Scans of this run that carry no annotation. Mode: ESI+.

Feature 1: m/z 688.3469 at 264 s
335.1393/10000 183.1265/5928 363.1360/4841 211.1246/4580 268.0569/3384 336.1426/2283 326.1950/1598 364.1395/1526 116.0396/1415 229.1371/952

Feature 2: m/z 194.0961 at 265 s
151.0364/10000 134.0318/7861 150.0286/3271 166.0621/2296 179.0714/2070 154.0475/711 152.0401/492 107.0410/432 124.0830/429 135.0367/415

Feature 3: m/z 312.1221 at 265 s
185.0485/10000 167.0362/5864 266.1133/5850 213.0462/2539 248.1015/1658 186.0518/1251 195.0338/1032 168.0400/865 267.1159/748 140.0214/418

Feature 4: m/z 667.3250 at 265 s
264.0976/10000 292.0936/8994 473.2725/4246 295.1531/2856 293.0982/2015 265.1005/1718 70.0267/1594 229.1353/1401 360.1818/1202 376.2131/1119

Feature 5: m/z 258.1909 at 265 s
130.9718/10000 148.9861/5503 86.0613/3499 98.9418/1952 112.9591/1766 166.9986/1691 222.0267/1526 132.0743/1367 136.0462/983 256.1513/887

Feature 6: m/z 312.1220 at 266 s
185.0483/10000 167.0357/6245 266.1132/3918 213.0464/2261 248.1005/1625 186.0520/1323 267.1167/641 168.0372/640 195.0346/640 140.0216/423

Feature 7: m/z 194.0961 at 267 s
151.0365/10000 134.0314/6299 150.0290/2686 166.0613/2001 179.0707/1998 154.0480/1084 135.0363/525 152.0405/506 124.0817/470 105.0368/457

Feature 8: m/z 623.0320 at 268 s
540.0035/10000 623.0313/8753 477.9852/3937 558.0142/3330 475.9884/2467 393.9633/2367 455.9825/2283 413.9712/1812 331.9427/1236 415.9661/1189

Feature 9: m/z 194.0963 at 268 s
151.0359/10000 134.0319/6147 150.0281/2815 154.0476/2075 179.0716/1742 105.0370/1639 70.0272/1428 98.0267/1342 169.1097/1234 166.0627/1131

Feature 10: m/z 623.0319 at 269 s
540.0034/10000 623.0313/9051 477.9844/3818 558.0152/3460 393.9629/2372 475.9898/2230 455.9821/2033 413.9700/1531 415.9651/1355 331.9424/1256

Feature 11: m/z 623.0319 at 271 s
540.0035/10000 623.0317/8789 477.9845/3826 558.0150/3268 475.9896/2356 393.9628/2269 455.9819/1947 331.9423/1440 415.9652/1342 413.9700/1321

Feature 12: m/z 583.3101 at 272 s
437.1871/10000 438.1910/2189 116.0395/1732 487.2140/1036 515.2119/999 183.1275/924 211.1237/834 459.2195/647 326.1960/459 516.2158/406

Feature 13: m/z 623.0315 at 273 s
540.0036/10000 623.0310/8672 477.9851/3594 558.0139/2960 393.9629/2116 455.9818/1905 475.9890/1904 413.9700/1381 415.9659/1294 331.9427/1191

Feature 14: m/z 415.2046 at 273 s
119.0552/10000 135.0525/1562 120.0586/1289 107.0529/1122 91.0195/475 133.0372/265

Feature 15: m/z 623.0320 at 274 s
540.0041/10000 623.0316/9135 477.9849/3801 558.0148/2874 393.9625/1998 475.9880/1947 455.9826/1896 413.9704/1434 415.9647/1247 331.9438/1178

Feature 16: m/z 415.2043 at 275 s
119.0553/10000 135.0531/1503 120.0590/1226 107.0529/1154 91.0196/427 133.0352/270 130.9736/243 136.0558/233 117.0384/231 104.0296/229

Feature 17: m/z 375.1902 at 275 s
375.1898/10000 358.1866/9614 343.1624/5952 359.1901/2898 211.0588/1929 344.1653/1664 319.1239/1151 179.0294/769 360.1881/656 302.1205/610

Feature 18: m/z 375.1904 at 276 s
358.1864/10000 375.1902/9893 343.1626/7349 359.1897/3020 344.1661/1997 211.0588/1901 319.1254/1132 179.0290/956 360.1882/745 302.1208/710

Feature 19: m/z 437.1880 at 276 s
437.1877/10000 397.1718/8560 398.1761/1587 415.1819/1526 303.1069/455 375.1868/431 435.2653/413 148.9871/311 116.0383/274 304.1106/239

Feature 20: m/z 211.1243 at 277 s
154.0472/10000 98.0260/8389 211.1241/5908 138.1010/5552 70.0263/5117 183.1273/2883 114.0599/2367 153.0399/1644 111.9969/1636 86.0606/1390

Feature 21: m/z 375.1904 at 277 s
375.1902/10000 358.1868/9736 343.1624/6250 359.1901/2827 211.0593/1725 344.1658/1703 319.1238/1125 302.1200/857 179.0294/831 360.1874/639

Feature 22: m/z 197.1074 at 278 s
154.0480/10000 98.0255/5688 70.0261/4746 197.1069/4722 124.0822/4670 169.1087/2435 72.0430/2273 141.1107/1626 155.0479/1362 111.9958/1331

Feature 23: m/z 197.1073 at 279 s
154.0479/10000 98.0259/4805 70.0266/4172 124.0826/4053 169.1104/3650 197.1079/3640 141.1104/1915 72.0424/1327 153.0392/1187 137.0439/941

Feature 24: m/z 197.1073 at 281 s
154.0476/10000 197.1076/5273 98.0260/5073 124.0826/3767 70.0262/3533 169.1094/3457 153.0394/1902 100.0415/1545 72.0421/1428 141.1115/1251

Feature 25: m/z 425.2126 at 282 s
280.1302/10000 130.9723/8940 148.9861/5439 185.0493/3276 266.1140/2273 213.0465/1993 112.9600/1858 281.1351/1833 166.9982/1683 167.0384/1339

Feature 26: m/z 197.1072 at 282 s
154.0475/10000 98.0261/6533 70.0267/3979 124.0819/3818 169.1100/3696 197.1074/3420 105.0019/2041 153.0382/1797 72.0423/1666 119.0207/1447

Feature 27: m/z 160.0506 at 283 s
130.0362/10000 160.0504/4692 115.0225/3450 132.0512/2477 82.9444/1987 92.9859/1846 131.0418/1647 143.0457/1639 142.0403/1121 117.0267/1022

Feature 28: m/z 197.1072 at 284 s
154.0478/10000 70.0259/5903 105.0017/5654 98.0266/4783 197.1072/4587 124.0823/3994 119.0180/3662 91.0190/2869 72.0420/2343 169.1083/2252

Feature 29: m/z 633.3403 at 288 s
280.1309/10000 308.1266/5186 281.1346/1898 309.1297/1432 183.1271/1339 211.1236/1042 326.1971/732 229.1374/650 244.1102/366 116.0399/361

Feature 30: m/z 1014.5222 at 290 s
344.1466/10000 345.1496/2162 212.0829/1776 327.1197/1591 645.2659/861 644.2650/815 150.9839/587 247.0897/517 133.0318/428 167.0572/428

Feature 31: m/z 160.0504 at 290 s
130.0364/10000 160.0506/3936 143.0459/3481 117.0269/2234 132.0526/1802 115.0227/1212 131.0411/1175 92.9869/1053 158.0311/843 130.9708/759

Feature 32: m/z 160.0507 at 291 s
130.0359/10000 160.0498/4485 143.0459/3284 132.0528/2847 115.0242/2311 92.9850/1478 117.0253/1158 131.0419/814 83.9785/770 142.0371/770

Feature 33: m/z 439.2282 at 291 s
280.1295/10000 437.1887/8174 213.0475/2673 150.0871/2400 185.0497/2291 281.1335/2037 255.2166/1814 230.0498/1681 167.0352/1495 132.0723/1388

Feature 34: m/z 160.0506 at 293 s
130.0354/10000 132.0529/2405 92.9854/2134 115.0241/2086 143.0452/2074 117.0271/1995 160.0517/1320 111.9981/928 131.0401/898 83.9796/862

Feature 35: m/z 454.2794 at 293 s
255.2147/10000 256.2195/2317 130.9738/1232 223.0295/1085 166.9983/620 244.0679/496 166.9536/451 215.1174/406 148.9886/393 374.3199/393

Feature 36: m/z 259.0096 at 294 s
130.9727/10000 148.9857/5942 166.9981/1917 98.9442/1371 107.0159/881 136.0489/657 105.0379/615 185.0140/602 100.9570/587 116.9541/559

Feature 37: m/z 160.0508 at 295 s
130.0361/10000 160.0504/3923 143.0465/2537 132.0510/1415 111.9970/1368 115.0239/1271 92.9850/1206 158.0350/984 131.0406/873 112.9602/554

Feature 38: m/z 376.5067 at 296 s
255.2163/10000 130.9727/4856 223.0313/2546 148.9846/2435 256.2207/2351 374.3184/1355 166.9982/1109 132.0711/1003 318.2334/870 136.0477/638

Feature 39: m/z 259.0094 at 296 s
130.9731/10000 148.9855/5972 166.9986/2803 166.9526/1935 154.0471/1702 112.9603/1033 184.9650/889 98.9405/806 136.0501/634 168.9533/530

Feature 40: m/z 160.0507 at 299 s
130.0362/10000 132.0525/2778 143.0469/2778 160.0495/2556 115.0233/2529 92.9862/1344 131.0415/1268 105.0364/812 142.0373/774 112.9589/767

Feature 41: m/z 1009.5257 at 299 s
344.1465/10000 212.0839/2133 345.1501/1534 327.1173/1442 1009.5213/892 644.2634/784 247.0855/696 346.1559/696 150.9815/593 130.9761/528

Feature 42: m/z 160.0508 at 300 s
130.0357/10000 160.0518/4531 115.0230/3733 92.9856/1866 132.0519/1818 142.0365/1405 117.0278/1329 143.0451/1240 131.0413/1013 158.0348/833

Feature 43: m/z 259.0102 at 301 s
130.9729/10000 148.9853/6226 167.0014/1918 112.9613/1578 100.9571/986 154.0483/923 107.0155/750 98.9409/718 136.0479/703 111.9947/608

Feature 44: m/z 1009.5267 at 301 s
344.1458/10000 327.1209/2429 212.0815/1936 345.1494/1860 247.0872/937 1009.5305/923 213.0901/632 985.5129/625 624.2319/555 213.0681/458

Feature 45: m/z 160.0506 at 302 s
130.0360/10000 143.0466/3030 160.0517/2227 132.0508/1937 117.0252/1653 131.0441/1141 92.9851/1012 115.0210/969 142.0368/808 82.9436/673

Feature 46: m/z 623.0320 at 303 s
540.0042/10000 623.0318/8114 477.9850/3934 558.0149/3180 475.9899/2502 393.9629/2496 455.9817/2042 413.9696/1511 331.9434/1425 415.9647/1364

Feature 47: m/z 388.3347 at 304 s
269.2330/10000 270.2362/2047 255.2148/1151 388.3316/407 299.1528/348 256.2212/333 247.0321/295 271.2384/292 130.9749/271 110.0394/263

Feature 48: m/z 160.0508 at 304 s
130.0369/10000 160.0506/3389 132.0511/3093 115.0247/2947 143.0439/2153 111.9959/1250 117.0257/954 131.0418/881 142.0378/679 82.9463/636

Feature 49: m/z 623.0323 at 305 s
540.0035/10000 623.0318/8627 477.9849/4111 558.0141/3051 393.9629/2282 475.9893/1945 455.9818/1816 413.9712/1397 415.9658/1388 331.9423/1193

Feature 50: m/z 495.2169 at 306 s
495.2161/10000 105.0015/7168 439.1542/1469 211.0582/1371 373.1741/692 106.0057/625 493.2791/610 130.9728/466 478.2261/443 195.0627/427

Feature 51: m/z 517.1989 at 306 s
517.1992/10000 515.3659/1236 130.9716/521 246.9619/479 120.0489/463 136.0526/400 243.1145/368 369.1992/363 140.0378/358 251.1393/352

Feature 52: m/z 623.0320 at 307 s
540.0040/10000 623.0317/8106 477.9843/3830 558.0145/3385 393.9628/2368 475.9890/2312 455.9814/2119 331.9429/1552 415.9660/1515 413.9704/1392

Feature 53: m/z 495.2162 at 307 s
493.3109/10000 495.2146/8013 105.0005/6299 439.1459/1526 211.0602/1415 130.9741/1122 195.0617/1003 373.1705/655 106.0033/634 148.9871/613

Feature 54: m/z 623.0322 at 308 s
540.0038/10000 623.0311/8495 477.9850/3669 558.0150/3102 393.9622/2317 475.9900/2139 455.9824/2041 413.9699/1366 415.9659/1233 331.9432/1155

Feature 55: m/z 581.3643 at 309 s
581.3652/10000 283.2492/2004 504.2911/1078 558.0139/760 130.9734/528 102.0582/447 148.9867/313 207.1100/304

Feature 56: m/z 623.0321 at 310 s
540.0037/10000 623.0315/8365 477.9854/4259 558.0143/3038 393.9632/2425 475.9899/2125 455.9818/1902 413.9711/1520 415.9663/1267 331.9433/1186

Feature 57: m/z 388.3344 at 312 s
283.2490/10000 132.0736/6284 284.2532/2448 388.3358/1357 114.0599/1006 150.0866/887 133.0754/484 88.0413/410 70.0265/334 130.9721/334

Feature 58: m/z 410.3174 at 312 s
410.3159/10000 132.0739/6240 133.0770/1060 153.0780/723 70.0281/566 114.0599/559 169.1087/483 181.0721/414 295.2550/348 148.9902/337

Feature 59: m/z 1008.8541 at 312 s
344.1463/10000 345.1494/1669 327.1193/1587 212.0832/1321 644.2646/989 509.1634/741 247.0867/718 622.2559/454 326.1359/428 362.0941/422

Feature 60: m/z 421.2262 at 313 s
130.9730/10000 148.9855/9912 421.2264/8877 321.1322/7676 146.9549/4663 221.0369/3704 98.9418/2817 419.1776/2698 112.9605/2578 322.1347/2520

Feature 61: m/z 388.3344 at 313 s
283.2490/10000 132.0737/7490 284.2510/1781 388.3340/1382 114.0596/1035 150.0862/576 133.0776/527 88.0408/489 130.9734/428 148.9863/306

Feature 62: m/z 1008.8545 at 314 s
344.1457/10000 345.1493/1836 327.1191/1582 212.0834/1532 509.1656/1047 644.2626/1008 247.0871/877 622.2543/550 362.0910/459 530.2154/376

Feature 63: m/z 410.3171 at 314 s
410.3178/10000 132.0737/7178 153.0755/2306 295.2518/1753 169.1089/1637 181.0763/623 197.1065/607 123.0848/507 298.1602/507

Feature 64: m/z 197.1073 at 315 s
154.0476/10000 98.0266/5830 197.1072/5259 124.0819/5225 70.0267/3708 169.1082/3000 141.1111/1627 153.0400/1373 180.0768/984 100.0413/892

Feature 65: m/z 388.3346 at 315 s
283.2489/10000 132.0737/7373 284.2513/2208 388.3319/1472 150.0855/905 114.0600/771 133.0777/680 88.0409/450 285.2543/258 130.9733/245

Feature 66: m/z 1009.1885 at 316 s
344.1455/10000 327.1206/1625 212.0836/1442 345.1481/1279 644.2634/1214 247.0884/1126 509.1647/1126 645.2662/570 622.2505/506 184.0852/495

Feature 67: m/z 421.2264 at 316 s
130.9730/10000 148.9875/7788 362.2533/4761 166.9996/4226 112.9595/3008 211.1230/2510 217.1155/2010 321.1327/1882 134.9706/1698 413.9730/1660

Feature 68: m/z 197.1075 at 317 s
154.0483/10000 98.0263/3997 70.0263/3970 124.0834/3552 197.1071/3264 169.1094/2600 153.0390/1907 141.1113/1306 72.0426/1138 137.0427/1074

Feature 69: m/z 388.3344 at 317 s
283.2487/10000 132.0733/6006 225.0236/3362 299.0479/2111 70.0275/1842 130.9721/1677 114.0612/1669 223.0443/1654 284.2562/1583 388.3304/1268

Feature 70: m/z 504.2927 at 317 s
283.2492/10000 284.2514/2026 504.2990/1697 102.0575/795 229.1364/606 380.3026/496 501.3068/322 183.1241/303 102.0248/284 150.9882/265

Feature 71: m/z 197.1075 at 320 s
154.0473/10000 98.0268/8765 70.0263/5977 124.0818/5513 197.1069/3989 169.1095/3503 153.0408/2411 72.0420/2053 100.0422/1220 141.1115/1019

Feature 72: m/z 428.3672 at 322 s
309.2662/10000 310.2692/3120 428.3695/1133 311.2743/463 83.0483/355 215.1200/292 111.0852/248 99.0100/236 127.0563/227 109.0703/208

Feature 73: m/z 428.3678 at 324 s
309.2664/10000 310.2696/2627 428.3667/1023 95.0511/367 215.1221/337 311.2715/320 83.0495/297 109.0688/287 155.0569/240 135.0869/203

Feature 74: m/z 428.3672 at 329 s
309.2663/10000 310.2697/2585 428.3656/869 215.1199/504 107.0534/262 130.9707/230 324.3126/230

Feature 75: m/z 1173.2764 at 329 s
678.2922/10000 679.2935/3962 792.3353/2798 845.9798/2213 500.2492/1497 274.0739/1407 1171.6183/1407 727.3843/1392 387.1612/1367 845.4808/1318

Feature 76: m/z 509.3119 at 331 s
311.2826/10000 509.3106/9131 312.2822/1700 309.2676/1158 245.1060/806 507.2915/721 256.2493/686 310.2671/522 455.2592/423 283.2533/398

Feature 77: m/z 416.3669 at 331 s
297.2660/10000 283.2495/8574 298.2694/3474 284.2519/2563 416.3666/933 285.2529/409 299.2740/368

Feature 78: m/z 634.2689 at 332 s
311.2824/10000 510.2885/3494 312.2857/2812 204.0081/2549 634.2626/2505 368.3406/2380 233.1141/1077 369.3490/872 261.1084/740 511.2878/703

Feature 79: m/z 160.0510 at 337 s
130.0363/10000 160.0505/3428 143.0452/2920 115.0228/2092 142.0384/1816 132.0524/1694 131.0405/1342 158.0348/828 117.0278/430

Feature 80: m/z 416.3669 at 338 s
311.2824/10000 132.0733/7412 312.2861/2573 416.3659/2017 283.2492/1127 114.0602/1008 88.0407/669 133.0777/646 150.0876/621 70.0261/390

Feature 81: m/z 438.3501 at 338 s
438.3494/10000 132.0735/6099 133.0773/563 395.1577/340 309.2647/224 114.0609/182 340.3119/176 88.0404/165 398.2390/136 86.0600/133

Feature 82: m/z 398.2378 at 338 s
398.2387/10000 283.2523/1249 84.0441/532 297.2645/518

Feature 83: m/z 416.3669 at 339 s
311.2821/10000 132.0735/7710 312.2857/2554 416.3680/1647 114.0602/1181 150.0856/773 133.0761/615 88.0407/556 313.2881/205

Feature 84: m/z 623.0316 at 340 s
540.0038/10000 623.0316/8813 477.9840/3806 558.0149/3189 393.9635/2404 475.9899/2136 455.9814/1931 415.9659/1491 413.9700/1398 331.9435/1145

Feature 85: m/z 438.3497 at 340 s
438.3494/10000 132.0735/8179 133.0765/586 114.0592/572 398.2409/316 145.0778/304 211.1230/290 84.0445/232 395.1535/197 70.0276/195

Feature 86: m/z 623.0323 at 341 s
540.0034/10000 623.0311/8456 477.9843/3456 558.0150/2907 393.9624/2186 475.9890/2017 455.9820/1897 413.9697/1357 415.9657/1208 331.9430/1138

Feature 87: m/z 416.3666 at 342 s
311.2821/10000 132.0735/7744 312.2862/2563 416.3681/2458 114.0606/840 133.0760/781 150.0856/684 88.0402/625 313.2895/363 251.0294/299

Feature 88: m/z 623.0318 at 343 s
540.0038/10000 623.0315/8768 477.9859/4024 558.0144/3478 475.9901/2375 393.9635/2163 455.9814/2073 415.9669/1518 413.9699/1339 331.9422/1202

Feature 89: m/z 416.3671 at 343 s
311.2819/10000 132.0736/8765 312.2856/3560 416.3666/2233 114.0606/1208 133.0771/901 88.0402/677 150.0859/649 70.0270/386 313.2900/314

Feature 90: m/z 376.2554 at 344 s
145.0742/10000 119.0552/6450 159.0919/4207 117.0389/2013 146.0773/1671 86.0243/1533 131.0563/1190 120.0579/923 160.0951/860 185.1113/473

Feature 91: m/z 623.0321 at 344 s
540.0035/10000 623.0312/7915 477.9845/3767 558.0149/3298 393.9626/2044 475.9886/2042 455.9825/2022 415.9648/1377 413.9695/1295 331.9436/1079

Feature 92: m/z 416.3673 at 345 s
311.2816/10000 132.0734/8774 312.2859/2299 416.3670/1631 114.0592/765 150.0864/673 133.0777/519 297.2651/481 88.0386/452 313.2824/347

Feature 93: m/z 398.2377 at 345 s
398.2368/10000 283.2468/567 396.2167/367 297.2641/359 171.0914/283 174.9944/271 95.0527/263

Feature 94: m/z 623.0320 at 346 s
540.0035/10000 623.0312/9990 477.9846/3647 558.0150/3316 475.9906/2076 393.9628/2060 455.9828/1908 413.9696/1301 541.0053/1102 331.9431/1054

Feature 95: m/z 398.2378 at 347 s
398.2365/10000 283.2561/1072 116.0398/677 225.1057/662 159.0934/623 123.0506/536

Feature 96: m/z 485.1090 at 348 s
485.1083/10000

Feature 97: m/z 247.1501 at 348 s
124.0567/10000 120.0511/3931 154.0475/2759 148.0596/1659 107.0286/1476 103.0219/1132 165.0900/619 125.0618/596 153.0409/596 149.0684/543

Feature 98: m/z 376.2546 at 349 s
145.0747/10000 119.0556/9521 159.0925/4993 117.0393/2739 133.0725/2520 204.1559/2213 146.0792/2103 131.0579/1400 160.0946/1311 86.0251/1305

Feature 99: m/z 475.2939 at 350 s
307.0975/10000 251.0303/9453 363.1609/6470 308.1006/2048 252.0318/1522 364.1667/1522 229.1364/761 269.0401/500 419.2162/458 225.0265/432

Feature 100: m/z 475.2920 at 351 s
251.0303/10000 307.0973/7188 363.1609/5820 308.0990/1953 364.1620/1214 252.0331/833 229.1349/478 269.0456/368 147.0888/302 419.2297/299

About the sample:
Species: Staphylococcus sp.
Instrument: impact HD
Preparation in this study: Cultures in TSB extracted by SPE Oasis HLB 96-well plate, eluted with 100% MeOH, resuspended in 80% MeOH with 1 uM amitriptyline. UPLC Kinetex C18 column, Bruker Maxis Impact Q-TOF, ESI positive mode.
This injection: setting: human skin isolate; extract: SPE HLB, 100% MeOH elution; material: culture extract of skin isolate; medium: TSB
Data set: Human Skin Microbiome Isolates
Keywords: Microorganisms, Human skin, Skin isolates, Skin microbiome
